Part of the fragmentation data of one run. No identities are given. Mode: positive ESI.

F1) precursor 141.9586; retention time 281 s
(56.9652 79)|(58.9612 23)|(60.9580 70)|(70.0128 160)|(72.9373 26)|(78.9973 22)|(79.0180 999)|(88.0231 550)|(97.0075 93)|(97.0284 26)|
(100.0242 53)|(102.0127 39)|(118.9679 52)|(120.0235 569)

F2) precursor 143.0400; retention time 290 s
(56.9652 84)|(60.9580 41)|(70.0128 180)|(79.0180 999)|(84.9597 176)|(88.0231 470)|(97.0076 57)|(102.0130 27)|(102.9701 34)|(120.0235 307)

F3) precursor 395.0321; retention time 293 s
(349.0279 62)|(352.0134 21)|(355.0447 411)|(367.0382 748)|(368.0409 67)|(370.0267 100)|(385.0486 999)|(386.0519 92)|(390.0542 72)|(395.0352 24)

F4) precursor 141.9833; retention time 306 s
(56.9652 134)|(60.9580 42)|(70.0128 178)|(78.9972 26)|(79.0180 999)|(81.0143 30)|(84.9597 422)|(88.0231 480)|(97.0075 112)|(102.9701 77)|
(120.0235 295)|(120.9806 28)|(121.9660 147)|(122.0191 912)

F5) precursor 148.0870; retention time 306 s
(70.0829 27)|(88.9525 153)|(89.0831 27)|(89.9400 31)|(97.0074 210)|(107.0605 58)|(107.9503 47)|(108.0554 34)|(120.0235 39)|(121.0281 111)|
(124.0149 144)|(125.9606 35)|(130.9661 54)|(148.0867 999)

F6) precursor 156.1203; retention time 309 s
(56.9652 224)|(72.9374 56)|(74.9377 93)|(77.0419 91)|(87.0625 53)|(93.0366 80)|(97.9913 72)|(105.0730 999)|(113.9636 56)|(114.9651 48)|
(115.9639 310)|(128.0889 55)|(133.1042 253)|(133.9745 117)

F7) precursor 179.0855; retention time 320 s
(56.9652 999)|(97.9913 455)|(116.0018 299)|(119.0491 30)|(134.0122 45)|(139.0177 29)|(155.9745 26)|(179.0852 805)

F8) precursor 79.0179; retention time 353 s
(56.9653 169)|(61.0110 249)|(62.0189 58)|(63.9981 774)|(67.5103 16)|(79.0213 999)

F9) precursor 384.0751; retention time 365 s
(196.0885 25)|(263.0985 28)|(268.0956 34)|(310.0745 40)|(316.0847 387)|(328.0841 140)|(334.0974 64)|(346.0953 116)|(351.3652 35)|(376.6825 28)|
(384.0747 999)

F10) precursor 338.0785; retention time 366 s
(65.0564 14)|(79.9793 14)|(84.9595 37)|(157.0149 17)|(158.9277 32)|(204.9338 36)|(214.9176 27)|(232.9281 175)|(250.9371 133)|(315.8853 31)|
(320.0895 27)|(338.0750 999)

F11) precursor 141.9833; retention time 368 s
(56.9652 87)|(60.9580 21)|(70.0128 195)|(79.0180 999)|(88.0231 442)|(118.9673 54)|(120.0235 48)

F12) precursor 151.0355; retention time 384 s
(70.9421 543)|(70.9581 340)|(71.9405 239)|(71.9521 684)|(88.0043 512)|(88.9524 149)|(89.0020 340)|(97.0095 289)|(98.0073 235)|(111.0202 158)|
(111.9683 999)|(111.9845 170)|(112.9667 266)|(129.9789 381)

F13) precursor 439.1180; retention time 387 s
(258.0794 30)|(276.0902 88)|(298.0740 53)|(316.0851 307)|(328.0850 46)|(334.0956 89)|(346.0961 37)|(360.0753 36)|(370.0597 83)|(398.0908 999)|
(399.0942 133)|(416.1012 283)|(417.1042 37)|(439.1169 40)

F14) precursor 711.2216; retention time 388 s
(276.0901 34)|(298.0737 20)|(316.0851 135)|(328.0850 26)|(334.0956 37)|(346.0956 26)|(370.0596 57)|(398.0908 999)|(399.0938 109)|(416.1012 263)|
(417.1046 32)|(439.1165 35)

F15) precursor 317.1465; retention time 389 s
(268.0964 112)|(269.0997 231)|(270.1023 999)|(271.1049 242)|(286.1068 49)|(287.1102 115)|(288.1127 500)|(289.1153 118)

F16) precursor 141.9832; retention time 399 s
(56.9652 83)|(70.0128 215)|(79.0180 999)|(88.0231 457)|(102.0337 25)|(118.9672 53)

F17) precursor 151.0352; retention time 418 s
(70.9420 366)|(70.9580 313)|(71.9521 572)|(88.0042 999)|(89.0019 641)|(97.0094 583)|(98.0072 440)|(101.0113 218)|(111.0201 426)|(111.9682 648)|
(112.0178 319)|(112.9665 216)|(115.9639 231)|(129.9788 266)

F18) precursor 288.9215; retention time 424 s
(84.9599 43)|(90.9766 999)|(167.9378 34)|(181.9167 36)|(219.8966 31)|(220.9331 212)|(224.8971 108)|(237.9083 62)|(242.9053 211)|(267.1639 32)

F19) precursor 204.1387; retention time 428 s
(72.9374 72)|(83.0493 21)|(113.9637 999)|(121.9568 47)|(122.0712 25)|(131.9742 494)|(139.9822 25)|(154.9903 168)|(163.0983 48)|(187.0980 20)|
(204.1385 860)

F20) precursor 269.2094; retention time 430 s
(75.9668 45)|(81.0697 39)|(83.0856 76)|(111.0705 40)|(186.8434 55)|(269.2083 999)

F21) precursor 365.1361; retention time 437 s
(105.0176 21)|(125.8603 21)|(188.9189 32)|(206.9287 149)|(224.9397 158)|(365.1360 999)

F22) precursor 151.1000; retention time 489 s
(78.9989 69)|(87.0041 80)|(88.0042 999)|(97.0095 512)|(109.0758 30)|(110.0712 59)|(111.0201 534)|(113.9635 36)|(115.9640 266)|(116.9718 30)|
(133.9745 146)|(134.0709 43)|(138.9799 119)|(151.0978 56)

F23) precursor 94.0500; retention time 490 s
(53.0390 26)|(53.9979 190)|(54.0343 238)|(62.0240 24)|(67.0545 29)|(71.0293 999)|(72.0280 49)|(80.0345 316)

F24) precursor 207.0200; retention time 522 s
(84.9597 34)|(115.9640 999)|(116.9725 38)|(133.9745 336)|(156.9906 101)|(165.9909 72)|(184.0014 123)|(207.0175 24)

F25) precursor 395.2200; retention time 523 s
(115.9642 329)|(116.9719 383)|(116.9842 185)|(145.0157 248)|(158.9950 300)|(173.0104 365)|(174.9901 569)|(177.0056 301)|(181.0517 175)|(185.0102 222)|
(189.0057 580)|(313.1667 330)|(331.1768 999)|(349.1877 384)

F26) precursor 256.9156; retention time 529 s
(109.9466 60)|(115.9644 130)|(140.0681 999)|(233.8995 434)|(251.9103 75)

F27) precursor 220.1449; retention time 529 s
(72.9372 48)|(113.9636 203)|(131.9743 49)|(137.1069 46)|(137.9231 349)|(138.9588 341)|(155.9334 658)|(155.9743 102)|(156.9695 999)|(173.9444 95)|
(178.9490 52)|(179.0930 37)|(179.9860 144)|(220.1440 184)

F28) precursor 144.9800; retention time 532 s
(62.9294 174)|(103.9555 107)|(120.9650 30)|(121.9661 999)|(144.9821 117)

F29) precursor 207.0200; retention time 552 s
(115.9639 999)|(116.9724 45)|(133.9745 340)|(156.9905 99)|(165.1134 22)|(165.9908 73)|(184.0013 117)|(207.0173 24)

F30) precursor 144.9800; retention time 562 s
(62.9294 160)|(103.9554 113)|(120.9649 21)|(121.9660 999)|(144.9820 119)

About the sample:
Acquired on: Q Exactive
Preparation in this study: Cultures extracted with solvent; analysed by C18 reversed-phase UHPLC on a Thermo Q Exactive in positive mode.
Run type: standard
Method: C18 RP-UHPLC positive, Q Exactive
Dataset: cheese cultures - Jan 2018
